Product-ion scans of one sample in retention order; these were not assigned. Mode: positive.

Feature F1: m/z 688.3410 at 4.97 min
mz = [326.208, 335.147, 363.141, 574.286, 268.072, 327.199, 573.267, 688.345, 183.146, 211.143];
i = [100, 82, 57, 47, 42, 40, 38, 35, 35, 31];

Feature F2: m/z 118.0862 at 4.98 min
mz = [118.088, 99.010];
i = [100, 17];

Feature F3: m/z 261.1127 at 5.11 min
mz = [261.113, 245.158, 216.109, 164.940];
i = [100, 26, 14, 4];

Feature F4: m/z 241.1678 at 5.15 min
mz = [241.171, 150.078, 214.001, 95.088, 225.121, 226.144, 189.162];
i = [100, 30, 27, 21, 14, 9, 5];

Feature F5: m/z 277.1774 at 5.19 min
mz = [277.177, 241.074, 149.024, 259.114, 231.085, 82.030, 233.101, 205.092, 174.899, 192.087];
i = [100, 13, 11, 10, 9, 9, 9, 8, 8, 3];

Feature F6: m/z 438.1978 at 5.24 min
mz = [438.198, 164.926, 436.254, 251.154, 266.108, 403.169, 405.273, 212.156, 258.098, 405.039];
i = [100, 55, 39, 34, 34, 31, 30, 30, 28, 28];

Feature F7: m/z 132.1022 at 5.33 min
mz = [132.102, 86.095];
i = [100, 52];

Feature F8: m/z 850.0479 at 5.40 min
mz = [807.998, 850.051, 808.990, 227.931, 563.962, 292.922, 808.837, 267.019, 655.978, 129.102];
i = [100, 38, 22, 11, 10, 8, 7, 7, 7, 7];

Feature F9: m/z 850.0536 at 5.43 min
mz = [808.002, 850.043, 809.007, 675.986, 694.010, 266.924, 359.932, 655.965, 543.969, 319.940];
i = [100, 38, 21, 11, 7, 7, 7, 6, 5, 5];

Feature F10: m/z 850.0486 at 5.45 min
mz = [808.002, 850.046, 809.005, 675.980, 543.961, 359.923, 396.902, 808.061, 320.929, 456.957];
i = [100, 32, 22, 13, 12, 10, 9, 9, 7, 7];

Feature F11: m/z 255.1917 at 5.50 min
mz = [255.191, 197.134, 95.089, 153.128];
i = [100, 24, 16, 11];

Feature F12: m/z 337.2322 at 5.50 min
mz = [337.234, 335.224, 288.147, 269.058, 330.320, 247.160, 301.998];
i = [100, 31, 20, 17, 16, 13, 7];

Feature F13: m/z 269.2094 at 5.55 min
mz = [269.207, 251.203, 252.202, 175.146, 185.016, 251.176, 169.110, 209.074, 121.095, 97.066];
i = [100, 57, 26, 17, 15, 15, 14, 14, 13, 13];

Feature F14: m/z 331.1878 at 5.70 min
mz = [331.191, 156.106, 201.121, 109.106, 171.110, 329.173, 288.002, 320.698, 278.225, 299.261];
i = [100, 31, 22, 19, 18, 15, 14, 13, 11, 11];

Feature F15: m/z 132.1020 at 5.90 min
mz = [132.105, 86.093, 114.053];
i = [100, 32, 26];

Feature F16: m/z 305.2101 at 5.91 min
mz = [305.206, 279.214, 173.088, 259.204, 209.138, 201.128, 244.111];
i = [100, 12, 12, 10, 9, 8, 4];

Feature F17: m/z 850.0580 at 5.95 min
mz = [808.003, 676.012, 431.948, 563.982, 543.958, 675.968, 809.006, 304.971, 225.165, 299.928];
i = [100, 21, 15, 15, 14, 13, 13, 12, 10, 9];

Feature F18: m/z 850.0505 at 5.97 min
mz = [808.002, 850.047, 544.248, 809.023, 676.985, 300.127, 675.982, 563.963, 229.922, 282.179];
i = [100, 35, 10, 10, 9, 9, 9, 9, 8, 8];

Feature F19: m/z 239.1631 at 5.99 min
mz = [239.166, 113.131, 205.198, 158.141, 163.062, 123.113];
i = [100, 16, 15, 9, 9, 5];

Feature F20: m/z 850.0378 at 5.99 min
mz = [808.023, 809.014, 808.980, 563.991, 175.990, 386.818, 675.984, 810.006, 563.958, 584.005];
i = [100, 21, 16, 14, 14, 12, 12, 10, 9, 9];

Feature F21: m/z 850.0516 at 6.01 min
mz = [808.002, 850.054, 809.015, 808.968, 319.234, 129.093, 523.949, 753.291, 482.252, 563.951];
i = [100, 44, 21, 13, 12, 12, 11, 10, 10, 10];

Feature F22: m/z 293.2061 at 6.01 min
mz = [135.120, 233.118, 251.180, 234.112, 107.087, 277.194, 246.925];
i = [100, 98, 80, 73, 71, 69, 47];

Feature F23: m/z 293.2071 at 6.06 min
mz = [293.206, 276.232, 235.099, 120.080, 233.099, 251.125, 224.131, 211.829];
i = [100, 17, 15, 13, 13, 12, 11, 10];

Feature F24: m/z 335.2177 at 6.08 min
mz = [335.215, 280.275, 213.120, 245.226, 263.240, 203.107, 190.142, 235.125, 180.151, 277.136];
i = [100, 24, 16, 16, 14, 13, 13, 11, 10, 10];

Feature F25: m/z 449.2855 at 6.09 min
mz = [449.286, 331.224, 177.128, 407.152, 141.145, 371.311, 353.124, 446.971, 428.108, 447.313];
i = [100, 9, 8, 8, 8, 8, 7, 7, 7, 6];

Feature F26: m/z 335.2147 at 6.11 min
mz = [335.215, 184.170, 235.168, 313.214, 109.102, 241.065, 249.044, 285.098, 185.163, 331.128];
i = [100, 11, 9, 8, 8, 7, 7, 7, 7, 6];

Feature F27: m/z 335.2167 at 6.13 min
mz = [335.218, 248.891, 280.249, 245.226, 280.218, 264.126, 313.204, 333.116, 280.273, 316.210];
i = [100, 16, 14, 12, 11, 11, 10, 10, 10, 7];

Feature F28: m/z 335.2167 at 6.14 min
mz = [335.215, 333.197, 333.236, 280.256, 244.132, 293.132, 235.063, 266.881, 164.926, 171.113];
i = [100, 18, 18, 16, 15, 13, 12, 12, 12, 12];

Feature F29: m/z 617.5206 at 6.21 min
mz = [320.258, 321.256, 424.092, 320.186, 225.117, 399.141, 397.126, 557.993, 555.124, 389.230];
i = [100, 21, 17, 16, 15, 15, 14, 14, 13, 13];

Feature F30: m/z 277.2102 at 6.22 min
mz = [277.212, 156.939, 210.076, 259.201, 165.062];
i = [100, 13, 10, 7, 3];

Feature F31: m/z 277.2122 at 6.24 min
mz = [123.114, 248.108, 275.283, 185.112, 259.196];
i = [100, 66, 66, 55, 53];

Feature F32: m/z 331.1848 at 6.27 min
mz = [331.185, 275.126, 165.079, 107.044, 205.095, 255.173, 120.973, 275.090, 307.033, 201.151];
i = [100, 12, 11, 10, 10, 10, 9, 8, 7, 6];

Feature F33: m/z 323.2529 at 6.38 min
mz = [323.255, 278.132, 177.123, 283.258, 284.685, 305.252, 174.080, 307.206];
i = [100, 13, 11, 10, 9, 8, 8, 6];

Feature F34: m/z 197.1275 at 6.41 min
mz = [197.125, 169.136, 155.070, 181.104, 100.075, 182.987];
i = [100, 12, 7, 5, 5, 2];

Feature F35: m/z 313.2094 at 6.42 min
mz = [313.207, 137.095, 296.829, 174.100, 149.017, 311.329, 223.766];
i = [100, 14, 11, 11, 9, 9, 6];

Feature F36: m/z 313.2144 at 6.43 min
mz = [313.213, 297.248, 111.041, 198.877, 236.963, 297.210, 217.137, 138.957, 199.080, 296.123];
i = [100, 15, 12, 9, 9, 9, 8, 7, 7, 7];

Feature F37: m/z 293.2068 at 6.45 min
mz = [293.203, 252.163, 167.144, 273.235, 274.228, 291.217, 233.121, 181.035, 145.097, 125.133];
i = [100, 32, 31, 29, 25, 24, 22, 19, 18, 18];

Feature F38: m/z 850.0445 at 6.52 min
mz = [808.002, 850.046, 451.965, 807.829, 563.973, 675.982, 809.012, 695.797, 807.905, 339.929];
i = [100, 33, 14, 13, 12, 12, 11, 11, 11, 10];

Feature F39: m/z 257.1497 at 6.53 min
mz = [257.153, 197.136, 233.207, 164.151, 223.204, 159.125, 239.129, 222.828, 201.132];
i = [100, 29, 22, 21, 21, 18, 13, 12, 10];

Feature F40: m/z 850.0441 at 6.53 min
mz = [808.000, 850.041, 809.011, 809.985, 563.962, 675.966, 227.940, 247.935, 395.257, 319.915];
i = [100, 36, 17, 16, 13, 11, 11, 10, 10, 9];

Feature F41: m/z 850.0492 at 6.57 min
mz = [808.008, 850.041, 809.009, 299.906, 248.918, 807.896, 240.001, 655.942, 338.928, 461.148];
i = [100, 77, 43, 12, 12, 12, 11, 10, 9, 9];

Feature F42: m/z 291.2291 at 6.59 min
mz = [291.229, 264.205, 211.149, 252.151, 149.019, 196.109, 119.091, 175.895, 274.090];
i = [100, 16, 13, 13, 11, 10, 9, 8, 7];

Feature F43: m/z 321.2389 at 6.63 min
mz = [303.173, 305.240];
i = [100, 91];

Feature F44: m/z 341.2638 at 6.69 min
mz = [235.130, 290.022, 289.258, 339.218, 229.177, 216.912, 207.150, 243.133];
i = [100, 81, 65, 59, 53, 52, 51, 20];

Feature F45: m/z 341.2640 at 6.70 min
mz = [341.265, 211.147, 319.044, 237.134, 331.234, 304.102, 111.123];
i = [100, 7, 5, 5, 4, 3, 2];

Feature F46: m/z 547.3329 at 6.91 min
mz = [375.170, 487.295, 263.047, 319.111, 431.223, 488.292, 487.224, 376.175, 509.279, 509.250];
i = [100, 99, 40, 34, 32, 30, 22, 16, 14, 13];

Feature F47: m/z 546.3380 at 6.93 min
mz = [487.301, 375.171, 376.176, 431.237, 319.106, 263.047, 488.294, 487.227, 264.056, 318.894];
i = [100, 43, 36, 33, 30, 29, 29, 20, 17, 12];

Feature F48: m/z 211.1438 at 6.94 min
mz = [98.062];
i = [100];

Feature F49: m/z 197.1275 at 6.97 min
mz = [197.125, 169.119, 125.113, 91.054];
i = [100, 21, 7, 7];

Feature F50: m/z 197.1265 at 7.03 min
mz = [169.127, 157.008, 174.972, 172.907];
i = [100, 55, 42, 41];

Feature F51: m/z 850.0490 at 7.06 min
mz = [807.997, 809.022, 675.964, 850.058, 807.877, 523.965, 675.906, 446.256, 245.942, 807.928];
i = [100, 28, 15, 15, 15, 13, 11, 10, 10, 10];

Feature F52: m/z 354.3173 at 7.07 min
mz = [331.305, 142.947, 352.130, 124.932, 332.307, 111.063, 245.066, 145.099, 349.304, 253.084];
i = [100, 25, 19, 16, 16, 14, 14, 14, 13, 11];

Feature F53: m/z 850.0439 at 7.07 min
mz = [808.004, 809.011, 563.960, 245.937, 655.964, 675.993, 299.932, 248.929, 431.946, 175.979];
i = [100, 18, 16, 14, 13, 13, 10, 10, 10, 9];

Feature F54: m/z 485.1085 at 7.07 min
mz = [229.037, 375.190, 373.112, 397.338, 257.898, 263.049, 297.080, 440.940, 308.200, 451.383];
i = [100, 89, 88, 82, 75, 70, 59, 48, 46, 36];

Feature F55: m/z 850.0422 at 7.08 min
mz = [807.996, 809.001, 808.932, 675.965, 231.903, 263.194, 274.839, 418.013, 810.012, 308.832];
i = [100, 31, 14, 12, 10, 9, 9, 8, 8, 7];

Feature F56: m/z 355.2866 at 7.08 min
mz = [355.291, 331.296, 313.288, 79.008, 332.293, 142.922, 157.077, 167.105, 286.248, 300.857];
i = [100, 47, 22, 20, 17, 16, 16, 16, 15, 15];

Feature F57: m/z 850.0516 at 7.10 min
mz = [808.001, 850.048, 809.012, 808.933, 563.970, 675.965, 807.930, 359.964, 245.939, 326.709];
i = [100, 58, 39, 17, 15, 15, 15, 14, 14, 13];

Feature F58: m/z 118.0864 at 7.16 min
mz = [118.085, 118.047];
i = [100, 16];

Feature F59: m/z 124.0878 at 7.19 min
mz = [124.088, 123.091];
i = [100, 18];

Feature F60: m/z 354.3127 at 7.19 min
mz = [331.302, 332.296, 314.291, 354.309, 131.088, 240.059, 95.083, 221.129, 246.183, 190.102];
i = [100, 84, 61, 47, 43, 43, 37, 37, 37, 34];

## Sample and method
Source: Staphylococcus caprae
Acquired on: maXis
This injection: setting: healthy human skin isolate; medium: Tryptic Soy Broth; extract: methanol; material: bacterial culture supernatant extract
Dataset: Staphylococcus healthy skin isolates
